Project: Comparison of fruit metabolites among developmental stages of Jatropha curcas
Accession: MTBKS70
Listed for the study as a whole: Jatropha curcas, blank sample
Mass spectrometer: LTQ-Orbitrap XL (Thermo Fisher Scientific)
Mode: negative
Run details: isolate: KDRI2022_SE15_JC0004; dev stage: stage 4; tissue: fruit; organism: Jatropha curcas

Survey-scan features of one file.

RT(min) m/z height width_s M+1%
25.87 1360.311 1.2e5 7 -
25.87 963.144 1.2e5 11 -
25.87 239.128 9.7e4 11 -
25.87 670.197 8.4e4 9 -
25.87 619.090 7.9e4 9 -
25.90 725.066 6.3e5 9 38
25.90 541.074 6.2e5 11 29
25.90 568.092 2.5e5 12 24
25.90 1047.178 2.4e5 9 45
25.93 495.222 8.8e4 9 -
25.96 129.019 9.7e4 81 -
26.05 904.332 1.1e5 12 -
26.08 555.222 6.9e5 11 33
26.08 745.269 1.5e5 18 42
26.11 455.097 3.3e5 11 31
26.11 1027.436 1.3e5 18 56
26.11 409.092 8.9e4 7 -
26.17 493.227 2.4e5 14 -
26.20 377.160 2.1e5 9 -
26.20 941.342 1.0e5 18 51
26.23 411.165 1.2e5 11 -
26.26 715.259 2.5e5 9 35
26.29 471.092 1.2e5 9 -
26.29 469.227 7.6e4 7 -
26.32 601.227 6.7e5 11 38
26.32 291.134 2.9e5 9 -
26.32 281.105 8.3e4 9 -
26.35 1113.416 1.6e5 19 58
26.43 217.029 9.9e4 21 -
26.46 806.331 1.5e5 11 -
26.46 851.334 1.2e5 21 -
26.52 411.097 1.3e5 99 -
26.52 1041.103 7.9e4 12 83
26.55 537.290 1.3e5 11 -
26.58 493.227 1.9e5 12 -
26.58 1144.430 1.6e5 18 -
26.61 543.279 7.4e4 9 -
26.64 805.328 3.2e5 23 -
26.64 174.956 8.4e4 51 -
26.70 783.496 2.0e5 9 40
26.76 1143.427 2.0e5 19 -
26.79 507.207 8.1e4 9 -
26.82 215.032 2.1e5 347 -
26.82 495.149 9.8e4 7 -
26.87 493.227 1.7e5 7 -
26.87 495.222 1.0e5 7 -
26.96 827.311 2.5e5 16 38
26.99 199.094 9.0e4 101 -
27.08 539.211 9.3e4 9 -
27.08 349.098 7.5e4 16 -
27.11 697.248 1.1e5 19 -
27.20 615.243 1.3e5 9 53
27.20 1135.654 1.3e5 637 -
27.20 1009.076 1.1e5 14 69
27.23 345.133 1.4e5 11 -
27.32 162.049 9.3e4 97 -
27.37 1103.138 8.6e4 18 -
27.40 115.004 8.0e4 139 -
27.49 934.341 2.7e5 9 60
27.49 805.201 2.2e5 7 37
27.49 621.209 2.1e5 9 49
27.49 648.228 9.5e4 9 -
27.61 877.329 1.5e5 291 -
27.61 112.985 1.4e5 321 -
27.61 223.045 1.3e5 23 -
27.79 199.091 7.7e4 9 -
27.82 615.243 1.7e5 9 -
27.90 598.278 1.3e5 9 -
27.93 563.175 1.7e5 11 -
27.93 857.322 1.1e5 14 -
28.08 416.088 1.2e5 32 -
28.08 553.206 1.0e5 12 -
28.14 631.237 6.6e5 9 40
28.14 585.232 3.0e5 9 27
28.14 191.056 2.0e5 581 -
28.14 934.341 9.1e4 7 -
28.14 387.113 8.2e4 18 -
28.20 376.129 8.9e4 16 -
28.29 857.322 2.5e5 11 49
28.29 128.035 8.3e4 76 -
28.32 599.211 1.5e5 14 32
28.37 483.243 9.5e4 7 -
28.40 1006.217 8.6e4 7 71
28.43 143.035 2.6e5 407 -
28.43 177.040 1.4e5 178 -
28.46 133.014 3.4e5 476 -
28.67 857.321 8.2e4 12 67
28.73 613.227 8.7e4 11 54
28.73 825.295 7.2e4 21 76
28.82 149.045 1.5e5 194 -
28.85 447.250 6.0e5 146 -
28.85 583.216 1.9e5 9 41
28.85 147.030 9.7e4 146 -
28.85 209.055 9.2e4 102 -
28.87 399.024 2.1e5 331 -
28.87 833.356 1.8e5 261 47
28.87 443.927 8.9e4 9 -
28.87 217.029 8.2e4 12 -
28.90 809.299 7.5e4 23 -
28.93 838.302 1.3e5 9 -
29.05 1323.647 7.8e4 18 -
29.08 1165.483 1.2e5 16 72
29.14 583.216 2.7e5 11 30
29.14 661.399 8.5e4 90 -
29.20 101.024 4.3e5 434 -
29.20 119.035 2.4e5 335 -
29.29 448.253 1.5e5 118 -
29.43 144.992 7.4e4 30 -
29.55 571.287 2.3e5 61 -
29.64 809.300 3.0e5 11 43
29.67 227.065 1.1e5 148 -
29.76 581.201 1.1e5 11 -
29.85 583.216 1.6e5 9 -
29.85 629.222 1.2e5 11 -
29.90 128.959 1.1e5 58 -
29.99 363.193 6.3e5 10 18
29.99 547.185 5.6e5 10 26
29.99 390.212 3.8e5 10 19
30.02 655.441 4.3e5 9 44
30.02 507.279 1.4e5 12 -
30.02 211.133 1.2e5 9 -
30.02 395.204 7.3e4 7 -
30.19 476.276 1.1e5 44 -
30.25 113.024 4.2e5 889 -
30.25 809.300 2.2e5 11 43
30.28 329.029 8.5e4 9 -
30.28 128.035 7.7e4 90 -
30.34 350.109 8.8e4 51 -
30.37 535.274 1.1e5 9 -
30.40 444.921 1.1e5 74 -
30.40 1323.648 8.3e4 26 54
30.46 1146.686 6.3e5 893 40
30.46 698.213 5.2e5 419 24
30.46 1448.786 4.0e5 411 -
30.46 962.495 3.0e5 412 -
30.46 1049.287 2.6e5 423 -
30.46 699.205 1.4e5 32 34
30.46 349.098 7.8e4 12 -
30.49 1051.283 1.7e5 99 -
30.55 643.275 1.2e5 9 -
30.55 629.221 7.5e4 11 -
30.69 125.024 2.2e5 763 -
30.69 1154.368 1.3e5 11 -
30.69 995.397 9.4e4 9 -
30.72 968.379 2.9e5 11 56
30.72 180.059 2.4e5 883 -
30.72 1281.511 2.0e5 11 70
30.72 1152.371 1.9e5 9 -
30.87 661.396 7.4e4 25 -
30.90 423.001 1.7e5 16 -
30.96 528.164 3.6e5 799 -
30.96 571.070 2.4e5 173 -
30.96 866.298 8.2e4 16 -
30.99 222.956 6.8e5 893 -
30.99 442.924 5.2e5 199 -
30.99 221.962 4.0e5 849 -
30.99 350.097 3.3e5 876 -
30.99 322.122 2.0e5 402 15
30.99 441.930 1.8e5 60 -
31.16 131.035 1.8e5 795 -
31.22 199.081 7.6e4 120 -
31.31 678.341 2.9e5 11 45
31.31 365.209 1.8e5 9 -
31.31 549.201 1.5e5 11 -
31.31 551.198 1.1e5 11 -
31.31 392.228 9.6e4 11 -
31.37 535.274 1.8e5 9 -
31.37 209.055 9.2e4 53 -
31.40 1449.789 3.2e5 414 -
31.40 350.109 8.6e4 51 -
31.43 660.396 3.3e5 889 -
31.43 572.064 1.6e5 199 -
31.43 257.175 9.0e4 65 -
31.43 1148.693 7.8e4 76 -
31.61 101.024 4.3e5 85 -
31.66 363.180 1.7e5 12 -
31.69 327.217 2.2e5 11 17
31.72 242.175 2.9e5 11 -
31.87 435.241 9.6e4 9 -
31.93 423.250 1.1e5 101 -
31.99 963.499 1.6e5 34 -
32.13 653.203 1.2e5 78 -
32.19 327.217 1.0e5 11 -
32.28 782.343 3.0e5 79 -
32.28 655.200 9.6e4 60 -
32.28 479.240 8.2e4 60 -
32.37 152.996 2.3e5 71 -
32.40 435.241 1.1e5 46 -
32.55 783.347 1.2e5 71 -
32.72 149.045 1.5e5 263 -
32.90 529.167 1.0e5 16 -
32.93 325.201 2.2e5 11 24
33.02 317.139 2.9e5 12 17
33.02 152.996 1.4e5 35 -
33.11 401.021 1.4e5 254 -
33.11 350.109 8.2e4 78 -
33.31 143.035 2.8e5 479 -
33.43 569.073 3.5e5 222 -
33.43 1319.646 2.8e5 297 -
33.49 499.253 1.4e5 11 -
33.49 199.065 8.3e4 23 -
33.64 119.035 2.7e5 426 -
33.66 1322.647 1.6e5 170 -
33.78 199.068 7.8e4 12 -
33.87 876.327 4.7e5 889 -
33.87 164.950 3.1e5 544 -
33.90 507.271 1.1e5 19 -
33.96 341.232 3.1e5 12 16
34.05 1052.286 7.8e4 58 -
34.25 101.024 4.7e5 237 -
34.34 304.112 3.6e5 825 -
34.37 1451.795 7.3e4 132 -
34.58 327.217 1.4e5 16 -
34.58 387.285 1.1e5 12 -
34.61 253.056 1.5e5 53 -
34.61 432.062 7.3e4 64 -
34.67 1450.792 1.7e5 78 -
34.67 699.217 1.1e5 62 -
34.75 305.115 8.3e4 55 -
34.81 1321.645 1.9e5 159 -
34.84 865.294 2.1e5 332 -
34.84 835.352 1.1e5 196 -
34.84 661.398 8.5e4 90 -
34.87 447.250 2.2e5 71 -
34.99 199.061 7.5e4 37 -
35.02 1136.657 9.1e4 191 -
35.14 330.979 2.2e5 16 -
35.14 1050.290 1.2e5 210 -
35.17 394.975 3.7e5 12 -
35.34 394.235 7.3e4 9 -
35.43 208.063 2.1e5 416 -
35.43 343.248 1.2e5 7 -
35.55 199.055 7.8e4 44 -
35.67 695.347 8.3e4 7 -
35.73 115.004 7.7e4 35 -
35.84 101.024 4.5e5 381 -
35.84 434.238 3.3e5 67 -
35.84 719.192 1.1e5 55 -
35.84 562.313 1.0e5 12 -
36.05 782.343 9.9e4 62 -
36.20 331.154 9.2e4 9 -
36.26 199.055 7.7e4 18 -
36.29 309.206 2.9e5 12 -
36.32 749.531 2.7e5 158 -
36.32 775.547 1.1e5 64 51
36.34 683.463 7.5e4 133 59
36.43 1024.466 5.1e5 11 53
36.43 711.334 3.5e5 11 56
36.43 675.357 3.4e5 11 32
36.43 895.326 2.9e5 11 48
36.46 738.353 9.6e4 9 -
36.49 687.576 1.1e5 56 -
36.49 199.054 7.6e4 11 -
36.52 1320.650 2.1e5 414 -
36.52 337.205 1.6e5 45 -
36.55 325.183 9.4e4 47 -
36.61 750.535 1.4e5 102 -
36.61 407.219 7.9e4 33 -
36.67 251.064 1.2e5 15 -
36.70 251.065 2.8e5 8 -
36.70 251.077 1.3e5 12 -
36.70 251.062 1.1e5 18 -
36.70 251.057 8.7e4 17 -
36.72 852.257 1.7e5 10 35
36.72 475.033 1.1e5 15 -
36.75 539.125 5.0e5 13 35
36.75 723.117 1.8e5 12 44
36.75 314.066 1.7e5 15 -
36.75 251.060 1.2e5 10 -
36.78 297.076 3.5e5 12 19
36.78 112.985 9.2e4 43 -
36.80 251.066 1.5e5 5 -
36.80 545.253 1.5e5 8 -
36.80 236.105 9.0e4 8 -
36.80 221.154 8.5e4 8 -
36.89 531.280 3.2e5 7 27
36.89 1059.669 1.0e5 10 -
36.92 803.477 1.9e5 24 -
36.92 299.128 1.4e5 12 -
36.92 1247.750 1.4e5 17 69
36.95 879.479 2.1e5 21 46
36.95 830.488 1.4e5 21 -
36.95 863.451 8.5e4 21 -
36.95 1200.733 8.2e4 19 -
36.98 811.462 2.0e5 7 24
36.98 811.525 9.6e4 12 45
37.00 1132.605 8.2e4 15 50
37.03 721.441 6.5e5 14 -
37.03 899.508 3.1e5 14 58
37.03 766.466 2.2e5 14 -
37.03 811.467 1.9e5 8 25
37.03 765.448 1.5e5 15 -
37.03 765.520 1.4e5 14 73
37.03 855.518 1.4e5 15 38
37.03 1199.729 1.2e5 19 -
37.03 855.482 1.2e5 15 44
37.03 895.453 1.1e5 22 43
37.03 175.333 7.7e4 8 -
37.03 765.423 7.7e4 15 66
37.06 765.431 9.1e4 10 -
37.06 765.530 8.8e4 8 -
37.12 722.445 1.6e5 15 41
37.12 1487.857 1.5e5 9 72
37.14 1024.466 2.0e5 9 51
37.14 675.358 1.8e5 9 34
37.14 722.431 1.6e5 19 41
37.14 711.335 8.9e4 9 -
37.14 199.057 7.3e4 44 -
37.17 895.326 8.4e4 11 -
37.23 309.206 2.9e5 12 -
37.26 721.425 1.2e5 12 -
37.29 257.175 8.1e4 27 -
37.32 528.164 2.8e5 405 -
37.32 395.110 1.3e5 211 -
37.32 434.238 9.7e4 46 -
37.35 133.014 2.0e5 269 -
37.35 835.352 9.9e4 58 -
37.47 531.279 3.0e5 12 30
37.47 399.024 1.8e5 214 -
37.47 311.222 1.2e5 19 -
37.47 1148.693 1.1e5 23 -
37.50 394.107 7.2e5 253 -
37.50 266.964 1.2e5 78 -
37.50 439.933 9.7e4 69 -
37.56 540.329 2.1e5 34 31
37.68 535.266 9.6e4 21 -
37.68 199.060 7.8e4 16 -
37.88 823.370 7.7e4 11 -
37.91 277.216 9.0e4 11 -
38.00 529.168 9.0e4 32 -
38.06 1146.687 6.4e5 573 -
38.12 380.975 1.4e5 12 -
38.15 444.971 1.7e5 14 -
38.18 570.067 6.8e5 642 -
38.18 834.359 7.4e4 74 -
38.24 518.251 6.7e5 12 21
38.24 729.253 2.1e5 14 35
38.24 125.024 1.9e5 242 -
38.24 215.032 1.6e5 14 -
38.24 490.128 8.7e4 19 -
38.35 309.206 1.4e5 12 28
38.47 350.097 2.4e5 615 -
38.50 384.078 1.5e5 204 -
38.50 572.064 1.4e5 262 -
38.53 1147.690 2.3e5 569 -
38.53 571.070 2.0e5 287 -
38.56 474.261 3.1e5 12 22
38.59 1026.481 1.1e5 11 44
38.59 713.349 7.7e4 9 -
38.71 208.063 2.4e5 230 -
38.85 239.128 1.8e5 11 -
38.91 311.222 1.6e5 11 -
38.91 387.113 7.5e4 21 -
38.97 699.217 9.4e4 115 -
39.03 207.051 4.3e5 103 -
39.03 143.035 1.9e5 235 -
39.03 441.930 1.5e5 235 -
39.03 577.538 7.8e4 12 -
39.06 199.057 7.7e4 103 -
39.09 445.235 2.5e5 28 31
39.12 293.175 1.8e5 12 22
39.12 649.364 7.3e4 99 -
39.12 449.266 7.3e4 58 -
39.24 533.295 3.9e5 11 25
39.36 723.378 3.1e5 11 47
39.39 339.199 1.4e5 64 -
39.47 481.255 1.8e5 28 -
39.50 309.206 4.6e5 12 23
39.53 177.040 1.0e5 103 -
39.56 442.924 3.5e5 382 -
39.56 264.967 2.0e5 18 -
39.59 438.930 6.1e5 343 -
39.59 401.021 1.2e5 49 -
39.62 1449.789 3.3e5 794 -
39.71 350.109 7.5e4 99 -
39.80 411.097 7.7e4 78 -
39.89 533.295 2.2e5 14 25
39.92 593.271 3.0e5 14 27
39.92 699.216 8.7e4 48 -
40.06 161.960 2.2e5 212 -
40.06 719.485 9.4e4 11 -
40.09 405.266 1.4e5 21 -
40.15 925.533 2.9e5 14 42
40.18 862.538 6.3e5 13 46
40.18 832.528 5.9e5 11 45
40.18 1211.647 5.0e5 13 69
40.18 1082.507 3.7e5 13 57
40.21 485.281 5.3e5 36 -
40.21 832.501 9.1e4 13 -
40.30 699.379 2.5e5 11 33
40.45 486.284 1.7e5 41 -
40.48 279.232 1.3e5 14 -
40.51 825.386 1.3e5 18 37
40.51 1306.602 7.6e4 11 53
40.60 527.284 7.8e4 12 -
40.66 221.962 3.3e5 816 -
40.66 865.416 1.3e5 14 41
40.68 1136.657 7.9e4 53 -
40.68 552.283 7.8e4 21 -
40.77 513.305 2.8e5 11 31
